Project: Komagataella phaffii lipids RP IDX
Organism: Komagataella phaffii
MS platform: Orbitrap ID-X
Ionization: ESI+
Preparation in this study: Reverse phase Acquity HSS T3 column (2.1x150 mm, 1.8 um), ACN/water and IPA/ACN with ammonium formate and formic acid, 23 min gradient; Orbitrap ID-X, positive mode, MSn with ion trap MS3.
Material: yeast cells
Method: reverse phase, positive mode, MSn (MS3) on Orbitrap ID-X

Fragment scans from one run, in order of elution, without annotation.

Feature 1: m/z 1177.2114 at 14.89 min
peak_mz,Int.
167.0554,6.1
221.0844,10.1
239.0950,20.8
299.0619,7.0
670.9543,8.1
742.9752,5.7
743.9757,6.3
744.9738,14.6
804.9401,14.4
876.9611,7.7
877.9608,12.0
878.9590,43.7
892.0133,5.5
893.0111,20.0
965.0314,8.2
966.0312,17.4
967.0301,100.0
1055.1011,39.4

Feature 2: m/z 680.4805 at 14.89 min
peak_mz,Int.
226.0871,1.6
372.8030,2.3
438.6810,1.7
439.3450,6.0
494.9760,1.5
495.3280,49.5
496.1451,3.5
520.0760,1.6
551.3500,59.3
552.2070,3.0
606.7050,1.7
607.3911,49.4
607.7870,10.4
608.1680,5.7
639.2881,2.0
663.5230,100.0
664.3970,14.5
664.9160,3.4

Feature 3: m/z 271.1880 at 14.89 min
peak_mz,Int.
58.0270,100.0
81.0070,13.7
123.1490,49.7
140.1510,7.7
153.1990,9.2
186.8750,8.6
212.2120,15.4
222.0760,12.8
227.2690,11.1
254.2470,17.7

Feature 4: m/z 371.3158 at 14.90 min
peak_mz,Int.
70.9930,14.3
72.9420,2.9
89.0720,2.1
98.9761,3.3
101.0950,24.7
104.9470,1.5
111.0850,76.6
128.9821,100.0
133.0140,1.7
147.0240,55.5
177.0480,3.4
187.0880,1.3
240.9190,4.6
259.1681,1.5
268.1031,7.6
284.8931,10.8
355.1810,3.3
355.8120,3.2

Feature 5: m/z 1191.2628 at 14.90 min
peak_mz,Int.
149.0490,81.2
221.0760,89.8
223.1151,80.4
224.9410,48.8
238.9970,89.0
299.0190,100.0
355.0010,59.6
373.0410,44.7
460.8491,58.7
536.9780,48.5
611.1880,42.4
668.9720,82.3
671.0640,47.8
743.9720,41.1
744.9510,47.9
804.9690,81.5
893.0740,53.6
907.1480,49.0

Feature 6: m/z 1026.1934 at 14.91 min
peak_mz,Int.
149.0190,61.0
221.1200,40.0
225.1091,38.7
239.0300,20.6
242.8720,24.4
298.9540,20.7
354.9460,30.9
418.7010,20.9
534.8831,31.6
594.9260,31.0
609.0190,19.3
668.8650,25.5
683.1000,28.1
728.9040,100.0
743.0370,20.1
816.8590,82.0
905.0370,52.2
1009.3550,44.7

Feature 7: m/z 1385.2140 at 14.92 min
peak_mz,Int.
149.0461,46.1
221.1151,33.6
461.9180,19.8
537.0311,22.3
594.9501,21.7
668.9440,35.9
670.8640,25.5
850.8420,20.6
909.7980,19.9
922.8780,23.7
923.9081,31.9
924.8661,33.4
997.9280,26.6
998.8491,30.2
1013.1850,17.8
1087.1100,23.7
1175.0670,100.0
1263.2340,24.8

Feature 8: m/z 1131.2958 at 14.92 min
peak_mz,Int.
149.0580,58.3
221.0650,100.0
222.1201,31.3
223.0191,64.5
225.0000,32.8
239.0840,29.2
281.0140,74.4
298.9391,80.9
299.8660,27.9
301.0330,28.7
354.9390,34.1
475.9620,40.4
534.9510,39.5
536.9330,45.6
609.9850,25.8
610.9090,47.0
625.0450,26.6
773.1520,26.6

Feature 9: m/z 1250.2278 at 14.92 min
peak_mz,Int.
149.0340,53.6
221.1211,100.0
239.1151,31.2
299.0150,27.2
460.9380,38.4
461.9610,28.5
535.0000,27.7
535.8290,28.5
729.9190,42.4
744.0500,28.9
789.8961,51.8
818.0441,27.9
862.7680,31.4
863.9460,58.3
877.9871,44.7
952.0131,52.5
966.1060,56.0
1040.0491,84.2

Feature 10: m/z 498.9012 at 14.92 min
peak_mz,Int.
91.0021,13.9
105.1011,4.0
133.0030,2.7
158.9360,35.8
199.1051,1.3
226.9470,100.0
227.7420,2.1
252.0981,1.1
294.9340,5.4
309.0920,1.3
362.8730,7.4
430.8400,1.3
481.2950,1.1

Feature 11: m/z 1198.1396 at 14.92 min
peak_mz,Int.
372.7390,42.8
378.7010,60.1
413.0490,68.9
443.2991,85.1
613.8910,44.2
688.9040,86.1
913.3030,100.0

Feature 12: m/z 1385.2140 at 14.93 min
peak_mz,Int.
221.0841,17.0
239.0948,32.3
355.0683,11.3
475.0070,8.4
878.9559,12.2
938.9290,10.2
952.9745,10.6
1012.9404,17.6
1026.9978,8.4
1085.9651,15.7
1086.9609,54.0
1101.0122,39.4
1173.0303,11.6
1174.0334,20.4
1175.0309,100.0
1189.0896,20.3
1193.0367,10.1
1263.1024,26.6

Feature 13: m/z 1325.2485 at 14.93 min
peak_mz,Int.
148.9770,86.2
221.0850,100.0
239.0020,36.0
400.9280,47.3
461.0081,58.3
534.9350,87.8
594.9270,53.5
669.0140,47.2
791.0621,43.1
849.0160,38.8
863.9150,34.9
922.8770,95.3
936.9781,46.0
939.0810,44.7
952.9300,38.0
1026.0010,35.2
1113.1210,52.8
1115.0891,64.6

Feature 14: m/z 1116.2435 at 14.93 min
peak_mz,Int.
148.8721,48.5
221.0851,100.0
224.9930,44.8
239.0490,36.7
280.9980,35.6
298.9790,36.3
354.9480,43.1
358.8531,61.7
460.9630,36.8
534.9750,44.5
536.0360,41.8
655.9041,41.0
668.9460,40.6
669.9960,65.5
684.0681,49.9
744.0410,51.8
817.9971,87.5
906.2370,62.3

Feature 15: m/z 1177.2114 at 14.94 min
peak_mz,Int.
148.9820,43.3
221.0860,44.0
535.0710,26.0
535.9550,21.7
536.9760,26.6
669.9310,21.9
670.9301,22.6
745.0060,30.2
788.9041,25.0
789.9380,42.9
790.9150,71.8
805.0180,23.7
877.0410,19.8
879.0110,61.5
893.0480,20.0
966.1120,27.0
967.0640,100.0
1055.1760,48.4

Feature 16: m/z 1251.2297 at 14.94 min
peak_mz,Int.
149.0571,53.6
221.0340,67.6
225.0060,20.8
239.0370,19.9
460.9530,23.6
534.9100,23.2
730.9370,34.1
744.9980,20.1
788.8621,21.5
790.8751,39.4
863.8890,21.5
864.9280,52.7
879.0161,30.2
952.0170,21.9
953.0400,67.9
967.0211,41.2
1041.0850,100.0
1129.2311,33.5

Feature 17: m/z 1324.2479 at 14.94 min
peak_mz,Int.
149.0371,97.6
221.0161,90.2
299.1081,81.7
355.1521,56.1
460.8400,86.3
608.9431,55.3
610.0190,52.9
669.0230,88.3
729.9910,55.6
788.8500,53.1
849.8700,63.2
862.9401,100.0
876.9660,52.6
952.0991,78.2
1026.0420,82.7
1040.0701,92.6
1114.0930,80.6
1202.2070,88.7

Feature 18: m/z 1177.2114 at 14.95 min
peak_mz,Int.
221.0836,9.7
239.0942,19.1
299.0608,8.3
610.9882,6.9
670.9538,8.0
743.9745,8.8
744.9728,13.3
804.9396,15.2
833.0436,7.4
876.9609,6.1
877.9608,12.4
878.9579,39.0
893.0105,23.2
965.0311,9.0
966.0298,22.1
967.0291,100.0
985.0393,7.1
1055.1001,38.3

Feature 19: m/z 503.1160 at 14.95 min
peak_mz,Int.
73.0280,14.5
147.1050,20.5
149.0490,37.7
221.0570,4.0
265.0341,3.3
281.0600,100.0
281.8931,9.6
282.2740,3.2
298.9680,6.5
299.9830,2.0
320.9200,2.1
325.2200,6.3
326.9950,13.9
341.1561,14.2
344.9180,2.0
353.6710,2.4
414.9171,11.3
416.0891,3.1

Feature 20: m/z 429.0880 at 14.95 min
peak_mz,Int.
73.0141,100.0
90.9860,12.5
147.1100,10.3
149.0530,48.4
150.1790,4.1
167.0730,3.4
207.1950,4.9
324.7771,14.7
341.0661,66.1
342.0640,11.4
359.1560,3.1
373.1410,5.8
426.7420,2.4

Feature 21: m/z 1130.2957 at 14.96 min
peak_mz,Int.
221.1490,25.9
222.0911,20.9
222.9481,41.6
224.9251,43.0
226.8731,33.1
239.1250,35.0
281.0400,58.9
299.0890,60.3
300.0190,18.4
355.0391,100.0
356.1170,26.0
418.7850,18.3
429.0840,30.0
474.9980,23.1
535.8340,17.6
549.0680,23.1
609.2291,18.9
698.0520,42.8

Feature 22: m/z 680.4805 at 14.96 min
peak_mz,Int.
99.0331,1.9
226.8000,3.9
408.9870,1.5
438.9940,2.5
476.2840,1.9
495.3040,40.5
495.6590,5.3
496.0530,1.8
512.3531,1.6
551.3151,50.4
551.7080,1.7
607.4730,88.0
662.1190,1.8
662.9590,2.0
663.4431,100.0
663.9010,3.1
664.5891,2.7
680.4770,2.5

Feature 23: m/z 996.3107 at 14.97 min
peak_mz,Int.
149.0190,7.6
221.0950,3.9
223.0921,8.1
225.0540,3.9
266.9760,3.4
268.9890,3.6
281.0481,12.5
285.0221,28.8
297.0850,4.0
299.0620,23.5
340.9890,18.0
355.1150,100.0
355.9620,3.5
358.9441,31.3
371.0830,38.7
414.9930,5.3
429.0911,34.4
445.1190,19.3

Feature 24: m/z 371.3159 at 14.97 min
peak_mz,Int.
71.0620,8.9
81.1110,1.4
82.9770,1.4
91.0891,4.6
98.9340,1.7
101.0360,18.4
111.0610,53.5
129.0591,100.0
147.0250,46.4
234.8740,4.4
241.1720,9.8
260.1900,2.9
268.3000,10.1
285.1440,6.3
310.9070,2.8
311.2200,2.4
326.9310,3.1

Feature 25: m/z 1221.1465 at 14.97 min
peak_mz,Int.
149.0660,19.9
221.0190,37.8
281.2700,15.2
415.9860,13.8
421.0240,17.4
534.9040,15.3
671.1550,17.6
791.1650,15.4
850.8260,29.2
922.8700,20.2
923.9360,15.0
924.9771,100.0
937.9390,24.6
938.9480,20.1
1012.9370,39.8
1100.2600,14.9
1100.9890,47.1
1189.4990,16.2

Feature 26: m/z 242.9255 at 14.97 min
peak_mz,Int.
85.0430,6.4
107.0170,100.0
120.9070,7.8
137.8850,6.6
156.9500,23.6
159.9420,5.2
172.9080,9.8
174.9790,9.2
177.9020,24.3
182.9630,17.7
196.0170,13.9
201.1580,21.8
214.9980,11.3
219.9430,9.2
225.0920,9.3
226.1140,13.8

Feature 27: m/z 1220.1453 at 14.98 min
peak_mz,Int.
148.9130,24.8
460.8130,22.3
534.8240,17.2
595.8590,16.4
670.1281,31.2
696.9470,15.9
790.0541,36.3
804.3220,23.8
849.7890,64.8
877.0650,16.7
877.8170,15.5
923.9380,100.0
937.1030,23.2
1011.9011,43.0
1025.9070,24.7
1099.9081,68.2
1100.2710,21.1
1188.1720,30.0

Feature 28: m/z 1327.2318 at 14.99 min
peak_mz,Int.
148.9830,52.7
221.1731,100.0
222.0500,27.2
299.7950,21.8
460.8930,49.6
474.8741,24.6
534.9340,25.6
536.9600,32.2
803.9910,28.7
850.9171,43.5
879.1020,21.2
924.8400,64.0
937.7181,21.4
953.2200,35.8
953.7800,20.7
968.7760,21.2
1100.9520,25.7
1115.2141,38.1

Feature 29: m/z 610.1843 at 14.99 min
peak_mz,Int.
79.0740,3.3
131.0690,5.4
191.2370,5.7
221.1050,6.6
227.1280,4.7
238.8900,4.3
284.9540,3.4
299.2171,16.8
310.2601,5.5
311.3200,3.7
355.0610,100.0
355.7321,6.1
356.0890,4.9
395.4160,4.7
565.5471,4.9
566.6351,3.0
572.3410,3.1
593.4530,11.9

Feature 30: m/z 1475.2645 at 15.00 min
peak_mz,Int.
148.9870,40.8
221.0560,51.1
226.9431,27.6
239.1431,31.7
460.8960,35.7
475.1111,42.5
537.0270,32.5
819.0670,32.5
876.8760,23.2
877.9350,25.1
924.7490,47.0
997.0960,24.5
998.9330,62.7
1086.9760,100.0
1101.0710,27.0
1161.0770,35.0
1175.1620,58.8
1263.1030,34.8

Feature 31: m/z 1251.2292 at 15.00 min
peak_mz,Int.
149.0211,41.9
221.0890,62.9
222.0410,21.4
401.0500,19.5
460.9480,33.3
461.9101,20.3
534.9200,20.1
536.9481,21.9
596.9070,20.0
730.8521,27.4
790.9551,41.5
864.9710,56.7
879.0281,43.1
952.0410,26.2
953.0250,75.4
1039.0460,20.3
1041.0631,100.0
1129.1691,30.3

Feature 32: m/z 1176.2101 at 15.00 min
peak_mz,Int.
149.0120,36.7
221.0251,42.7
419.0270,21.8
461.9211,20.7
534.9320,22.9
536.0320,17.7
668.9760,25.6
669.9720,41.9
743.0950,26.6
744.0281,35.4
788.9030,49.7
789.9510,100.0
803.0051,18.6
803.9620,39.0
878.0161,70.4
892.0881,20.3
966.1151,81.2
1054.1221,36.4

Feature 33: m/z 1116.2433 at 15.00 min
peak_mz,Int.
148.9830,69.3
221.0860,57.8
299.0320,28.2
461.0010,39.7
534.8950,31.8
595.0590,45.7
595.8350,33.4
609.1460,31.1
610.0380,30.8
728.8840,44.2
729.9750,81.6
743.1020,31.0
744.0211,67.9
818.0410,100.0
832.1840,33.2
905.1110,33.4
906.0801,87.6
994.1960,28.9

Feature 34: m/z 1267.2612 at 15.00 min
peak_mz,Int.
148.9200,49.8
221.0530,68.4
224.8980,49.1
284.8580,37.6
298.9950,38.0
355.0580,100.0
356.0311,62.9
357.1251,36.2
611.2101,42.7
613.8990,36.2
669.0480,63.4
670.0081,36.0
670.8810,54.4
729.0171,37.0
730.8461,54.6
745.0850,41.0
790.8640,45.1
1041.0081,50.5

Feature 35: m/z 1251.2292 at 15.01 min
peak_mz,Int.
221.0844,9.4
239.0947,45.2
299.0616,8.8
744.9730,10.8
817.9949,8.2
818.9909,9.4
864.9068,12.3
878.9589,22.7
950.9790,10.0
951.9797,15.2
952.9778,50.7
967.0297,27.7
1039.0496,11.0
1040.0502,14.0
1041.0481,100.0
1055.1018,11.4
1059.0596,8.7
1129.1200,31.2

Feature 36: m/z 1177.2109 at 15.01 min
peak_mz,Int.
149.0141,36.6
221.1440,30.1
400.8571,15.8
460.8710,16.2
670.0480,20.7
670.9581,23.2
744.9900,29.8
788.8810,20.9
789.9250,19.2
790.9540,60.1
804.9880,37.7
876.9550,14.0
877.9911,17.2
878.9921,71.2
892.9860,23.3
966.2640,14.4
967.0510,100.0
1055.1591,39.1

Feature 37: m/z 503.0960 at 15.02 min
peak_mz,Int.
73.0031,42.7
147.0430,35.6
149.0260,65.2
150.0361,2.9
221.0560,22.8
265.0370,3.5
281.0301,100.0
282.0660,10.2
299.0280,26.9
299.9370,3.9
324.8721,3.6
326.9771,29.9
327.9861,6.2
341.0180,14.5
344.9110,17.5
359.0850,2.7
399.0090,2.8
415.0060,3.8

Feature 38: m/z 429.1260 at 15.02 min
peak_mz,Int.
73.0721,100.0
73.9170,1.6
91.0881,6.0
147.0441,27.9
149.0661,46.8
149.8940,1.0
167.0220,1.1
207.0690,4.6
209.0160,1.5
225.0410,6.0
324.9580,37.2
325.9240,3.2
341.0360,63.3
341.8090,1.8
342.1520,2.1
358.9730,14.8

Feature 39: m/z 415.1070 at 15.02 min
peak_mz,Int.
72.9700,100.0
73.9990,3.6
91.1020,5.6
147.0500,1.0
149.0591,2.2
326.9670,74.5
327.9701,14.4
344.3400,1.2
344.9290,36.7
345.8581,6.5
398.8920,2.7
399.2430,1.9

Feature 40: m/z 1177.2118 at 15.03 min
peak_mz,Int.
893.0330,1.4
965.1090,1.6
966.0900,3.8
967.1060,16.1
1041.0911,1.7
1053.2151,4.8
1054.1891,14.2
1055.1410,100.0
1056.3201,5.1
1069.0730,4.0
1070.1720,11.0
1071.1520,88.7
1072.3030,2.5
1073.0520,1.4
1142.6021,12.0
1143.2460,49.1
1144.2900,3.0
1161.1221,1.2

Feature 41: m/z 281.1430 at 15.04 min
peak_mz,Int.
73.0000,19.4
91.0560,1.3
206.9980,1.2
225.1720,1.5
248.9471,17.9
251.0030,1.3
265.0280,100.0
265.7490,1.0
267.0351,18.8
268.9940,2.0

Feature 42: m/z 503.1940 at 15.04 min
peak_mz,Int.
73.0110,27.5
91.0361,1.4
146.9980,23.8
149.0001,45.6
221.0661,18.6
239.1640,1.6
265.0060,1.0
281.0670,100.0
282.9111,1.1
299.0620,24.2
324.9960,2.8
327.0300,34.4
340.9960,12.7
344.9441,14.9
358.9630,3.0
399.0121,1.5
415.1040,9.8

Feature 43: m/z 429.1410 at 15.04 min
peak_mz,Int.
72.9930,84.9
91.0551,3.9
147.0450,27.1
148.9801,45.4
206.9900,5.0
225.0210,5.3
285.0640,1.1
325.0350,29.8
340.7120,3.0
341.0830,100.0
341.9741,5.5
342.8510,1.9
358.4210,2.2
359.0130,25.2

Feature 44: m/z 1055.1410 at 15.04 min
peak_mz,Int.
147.0281,20.8
149.0950,42.9
221.1481,34.0
400.9760,29.8
401.9400,15.3
402.9720,17.0
460.9240,24.7
461.8271,15.2
462.8390,18.2
535.0231,20.3
536.9620,17.6
596.9620,16.1
670.9490,22.6
715.9451,12.3
716.9241,26.4
788.9260,23.9
789.9180,36.6
790.9330,100.0

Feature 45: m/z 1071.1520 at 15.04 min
peak_mz,Int.
147.0251,30.3
149.0420,85.4
221.0550,51.1
281.0110,20.4
400.9771,30.5
401.9261,28.8
460.9330,25.6
462.9250,26.9
535.0140,21.5
536.0161,24.1
654.8550,21.6
657.0081,18.3
670.9470,18.7
714.9420,20.8
716.9280,25.6
789.0161,36.1
790.0230,51.6
790.9501,100.0

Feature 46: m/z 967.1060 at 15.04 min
peak_mz,Int.
147.0520,16.2
149.0350,19.3
400.8820,12.9
401.8800,11.2
460.9080,18.9
461.9280,7.8
463.0880,13.4
534.9190,9.1
535.9000,9.5
537.0180,15.4
597.0740,7.1
656.9020,16.7
670.9720,9.8
716.8571,14.8
773.7850,8.6
788.9560,17.0
789.8980,29.9
790.9180,100.0

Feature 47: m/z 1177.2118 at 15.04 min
peak_mz,Int.
149.0448,33.1
167.0553,64.8
221.0844,36.3
239.0949,73.1
299.0617,34.7
418.9954,30.4
460.9516,27.8
534.9700,31.6
536.9681,27.3
669.9556,27.7
670.9536,45.7
744.9723,41.2
788.8900,30.9
789.8885,44.9
790.8867,100.0
803.9406,27.3
804.9391,69.4
878.9576,82.9

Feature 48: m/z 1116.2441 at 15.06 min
peak_mz,Int.
817.0801,1.2
818.0650,3.3
831.0560,1.4
832.1520,3.9
905.1411,7.5
906.1360,32.5
907.1671,2.3
920.1480,1.3
980.1561,2.2
993.0750,13.8
993.5270,3.1
994.1840,100.0
995.2191,7.1
1009.2080,4.4
1010.1790,30.8
1011.2391,2.4
1068.1621,1.7
1100.2051,1.6

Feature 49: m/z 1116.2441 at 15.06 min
peak_mz,Int.
167.0554,82.4
225.0429,31.0
239.0950,100.0
240.0955,20.0
299.0617,39.2
359.0286,20.5
418.9958,23.4
534.9705,28.7
535.9710,22.4
594.9369,35.8
595.9370,35.0
609.9890,29.0
669.9558,22.3
728.9216,41.8
729.9225,86.9
742.9742,30.6
743.9741,52.8
817.9927,40.1

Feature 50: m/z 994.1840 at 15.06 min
peak_mz,Int.
147.0650,53.4
148.9921,100.0
221.0990,93.1
222.0200,27.6
280.9880,46.3
326.9380,28.0
400.9781,48.3
401.9410,31.4
460.8980,34.7
461.8701,47.2
534.9711,35.4
536.0110,38.7
594.9450,56.2
595.9460,70.7
654.8970,33.6
655.9480,46.7
728.9810,41.9
729.9091,68.2

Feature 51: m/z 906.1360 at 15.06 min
peak_mz,Int.
147.0211,59.2
147.9801,15.8
149.0090,100.0
149.9910,16.3
221.0670,25.6
221.9330,15.8
280.7751,16.7
281.0910,16.7
400.9810,47.2
401.9800,29.6
460.8700,22.9
461.8880,16.1
534.9080,21.0
594.8850,68.8
595.8950,66.1
713.7670,17.4
728.9590,22.1
729.9370,50.5

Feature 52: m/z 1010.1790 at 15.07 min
peak_mz,Int.
147.0271,81.2
149.0120,84.2
207.0790,30.5
221.0740,100.0
224.8960,62.7
280.9611,34.9
326.9050,22.8
346.2310,29.3
400.8230,21.4
401.9131,22.9
461.8070,22.3
535.8500,23.9
594.9640,23.9
595.9001,28.2
654.8730,81.5
655.6860,24.2
669.8550,31.6
729.7141,80.5

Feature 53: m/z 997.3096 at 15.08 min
peak_mz,Int.
355.0760,39.3
360.2231,20.5
370.9120,23.4
429.2370,22.4
430.1481,38.9
505.0601,43.2
519.2160,23.6
575.0041,16.0
577.2740,17.1
794.8231,16.4
801.1850,27.8
859.2260,21.3
862.6700,17.7
906.8050,16.9
929.6440,25.4
947.2140,100.0
963.1180,29.1
975.8101,18.1

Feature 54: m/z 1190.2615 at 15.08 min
peak_mz,Int.
355.0010,4.8
414.9171,4.1
534.8890,5.2
817.1151,5.7
890.8840,4.6
891.2191,7.1
905.1050,12.9
919.0810,14.8
965.1620,3.8
979.1100,36.5
993.3030,13.2
1053.0901,8.6
1054.0950,4.3
1067.1631,100.0
1067.9940,4.0
1068.2990,6.4
1083.1200,17.7
1083.6440,4.1

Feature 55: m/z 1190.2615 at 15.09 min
peak_mz,Int.
167.0551,31.2
221.0841,30.4
225.0419,40.9
239.0947,91.7
295.1541,29.5
299.0613,62.7
351.9467,36.2
355.0691,100.0
359.0269,43.1
418.4556,29.3
418.9926,30.6
460.9465,32.3
594.9357,45.7
720.2771,33.6
728.9228,42.4
821.3905,31.6
934.2295,34.0
986.3171,34.3

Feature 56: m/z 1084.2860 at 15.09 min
peak_mz,Int.
312.9890,19.0
677.2991,19.9
776.6090,19.4
880.8310,45.3
881.7980,23.2
914.7730,34.3
915.5651,25.3
949.7200,22.2
982.8320,50.9
983.1750,40.5
1016.8340,29.9
1017.2780,43.7
1020.4951,30.5
1027.8351,19.3
1039.6650,86.0
1062.4540,20.9
1068.5371,32.2
1073.3900,100.0

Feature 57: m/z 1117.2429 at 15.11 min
peak_mz,Int.
818.0230,3.4
819.0341,6.0
833.0090,4.6
893.0291,6.9
905.1710,5.2
906.1130,10.9
907.1381,40.2
921.1750,3.2
981.1180,13.6
993.1570,4.2
994.2030,16.7
995.1931,100.0
996.1860,7.9
1010.2180,5.4
1011.1570,34.8
1069.2051,13.5
1083.2731,29.2
1101.1200,6.5

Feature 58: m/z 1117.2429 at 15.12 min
peak_mz,Int.
167.0552,73.9
225.0428,22.1
239.0948,100.0
240.0953,22.3
299.0618,35.5
355.0705,18.7
359.0279,20.9
418.9944,28.9
534.9700,17.7
536.9681,20.2
595.9355,19.2
596.9351,20.7
728.9233,28.3
729.9229,21.8
730.9196,60.4
743.9716,17.9
744.9731,29.8
818.9924,25.2

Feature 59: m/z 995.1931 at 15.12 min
peak_mz,Int.
146.9700,43.8
149.0190,100.0
149.8850,21.8
221.0280,79.2
266.8920,20.5
280.9490,22.5
402.0850,33.2
420.2241,18.7
461.8550,26.8
534.9740,22.5
535.9380,28.0
536.8140,21.2
594.9140,25.2
595.7130,22.8
596.9020,73.4
655.7581,26.1
657.5710,18.6
730.9190,53.1

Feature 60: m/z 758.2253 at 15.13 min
peak_mz,Int.
221.0741,3.1
248.9660,10.2
265.0171,11.0
267.0100,5.0
280.7130,2.9
281.0511,100.0
282.1140,2.0
299.0570,7.5
325.0190,6.2
326.9911,5.8
341.0710,34.5
355.0710,14.5
415.1010,22.9
429.1350,44.7
430.0870,2.5
502.5121,3.2
503.1300,72.6
504.0180,3.3

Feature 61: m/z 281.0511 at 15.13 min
peak_mz,Int.
72.9761,20.2
211.0360,2.0
225.0251,1.4
248.9570,19.4
250.9060,1.5
265.1140,100.0
266.9880,20.8
267.8830,1.1
268.9980,2.5
271.0070,1.2

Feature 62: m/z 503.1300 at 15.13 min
peak_mz,Int.
72.9901,34.0
91.0281,1.8
147.0161,32.7
149.0690,52.9
221.0441,19.8
225.2370,1.4
280.7740,2.5
281.1300,100.0
281.8330,5.4
298.3110,1.4
298.6720,3.6
299.0471,18.0
325.0420,2.3
326.9561,37.7
341.0340,15.4
344.9670,12.4
359.0560,4.5
415.2130,10.6

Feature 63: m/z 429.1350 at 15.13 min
peak_mz,Int.
72.9901,70.7
73.9360,1.0
147.1001,33.1
149.0390,38.8
166.9680,1.3
206.9360,5.7
209.0560,2.0
225.1150,8.0
325.0010,34.8
341.0511,100.0
342.0150,3.3
342.8711,1.4
358.9080,30.1

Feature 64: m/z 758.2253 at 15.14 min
peak_mz,Int.
149.0448,17.5
167.0554,8.5
221.0844,17.2
223.0637,1.8
225.0429,13.8
239.0950,19.7
281.0513,33.7
285.0098,4.0
295.1033,4.5
299.0618,100.0
341.0182,17.5
344.9767,6.2
355.0701,36.1
359.0287,49.6
415.0370,43.3
429.0889,32.0
475.0036,3.2
503.1077,16.6

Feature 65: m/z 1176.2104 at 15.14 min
peak_mz,Int.
878.0080,1.0
892.0280,1.9
965.0590,4.7
966.1030,23.9
1040.0951,1.1
1053.2471,13.9
1054.1481,100.0
1055.1691,9.1
1069.1541,11.4
1070.1190,74.2
1070.7230,3.0
1071.2240,5.4
1141.4110,1.9
1142.2020,33.6
1143.3010,2.5

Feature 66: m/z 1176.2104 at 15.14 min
peak_mz,Int.
167.0552,80.6
239.0947,100.0
299.0617,40.0
418.9949,48.6
460.9506,31.2
534.9693,36.9
535.9705,29.3
595.9359,26.0
668.9542,43.5
669.9565,57.3
742.9728,25.1
743.9744,52.3
788.8880,37.8
789.8881,96.4
802.9394,27.5
803.9407,60.2
876.9583,25.8
877.9591,72.7

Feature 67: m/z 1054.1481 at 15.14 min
peak_mz,Int.
147.0961,25.2
149.0560,66.9
221.1191,42.8
221.9931,11.8
281.0560,19.9
326.9300,10.7
400.9450,15.1
460.9810,31.3
461.8200,23.2
534.8500,14.5
535.9911,29.9
594.9530,13.7
655.9910,15.8
668.8361,13.7
669.9310,12.6
715.9010,23.9
788.9180,35.4
789.9030,100.0

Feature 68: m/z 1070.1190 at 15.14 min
peak_mz,Int.
146.9620,45.4
149.0220,100.0
221.1170,60.5
281.0420,33.0
284.9410,19.4
298.9540,16.9
326.9160,20.3
400.9631,76.1
402.0370,30.2
460.9091,55.7
462.0680,37.6
535.1210,23.2
535.9940,19.9
594.8710,19.5
714.7840,25.1
715.7990,34.4
788.8520,68.9
789.8411,94.1

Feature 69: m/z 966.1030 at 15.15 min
peak_mz,Int.
146.9790,12.2
149.0021,44.7
280.8530,9.5
341.0480,12.7
400.9800,52.3
460.9570,19.0
462.8271,7.8
534.8710,19.2
536.0400,22.7
595.0021,18.7
654.7220,30.6
655.9410,8.1
714.7370,18.0
715.9700,7.8
773.8720,15.3
788.9240,60.8
789.9880,100.0
791.0290,9.8

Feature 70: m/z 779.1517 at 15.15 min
peak_mz,Int.
370.9130,12.3
432.1461,11.9
438.8311,13.9
446.6721,13.6
506.7591,27.0
575.0781,13.0
626.9741,9.7
634.9130,10.4
642.7930,100.0
643.7170,13.6
710.9210,43.7
711.2670,10.9
718.5130,9.2
719.5690,11.9
732.7891,9.0
761.0911,12.3
761.7790,8.4
762.6680,11.6

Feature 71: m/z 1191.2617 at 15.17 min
peak_mz,Int.
759.0390,4.1
846.1820,5.6
847.1130,12.3
863.1490,3.6
893.0610,5.4
907.0991,9.0
979.0690,3.5
980.0941,4.9
981.1191,29.5
995.1320,9.0
1067.1490,6.7
1068.2111,12.0
1068.6741,2.8
1069.2001,100.0
1070.1631,6.1
1084.2740,2.5
1085.1741,31.5
1157.0670,2.7

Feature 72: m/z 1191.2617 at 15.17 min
peak_mz,Int.
167.0552,61.5
225.0427,27.4
239.0946,100.0
240.0956,22.6
299.0613,62.3
300.0612,15.4
355.0696,50.9
359.0284,42.8
418.9943,24.3
460.9497,17.5
534.9697,25.5
535.9705,15.9
536.9682,21.3
595.9361,17.4
669.9556,22.4
670.9537,41.6
730.9216,20.9
804.9398,40.6

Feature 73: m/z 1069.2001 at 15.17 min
peak_mz,Int.
146.9870,36.0
148.9601,54.1
207.0450,18.2
221.0380,100.0
225.0931,26.7
239.0711,18.5
298.9991,35.8
460.9231,28.6
463.2170,14.8
475.1120,14.9
535.0510,14.6
536.0441,16.4
594.7970,21.8
595.9490,22.7
596.8810,29.3
670.1580,32.8
715.9020,25.1
729.9300,34.3

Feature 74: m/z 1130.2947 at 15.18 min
peak_mz,Int.
149.0448,17.3
167.0551,26.4
221.0846,15.6
223.0634,21.6
225.0426,30.5
239.0945,52.4
281.0511,15.7
285.0099,12.6
299.0616,100.0
355.0696,72.5
359.0282,46.0
415.0365,17.0
418.9961,18.9
429.0887,17.8
475.0032,17.5
534.9700,32.5
594.9363,14.9
608.9876,41.3
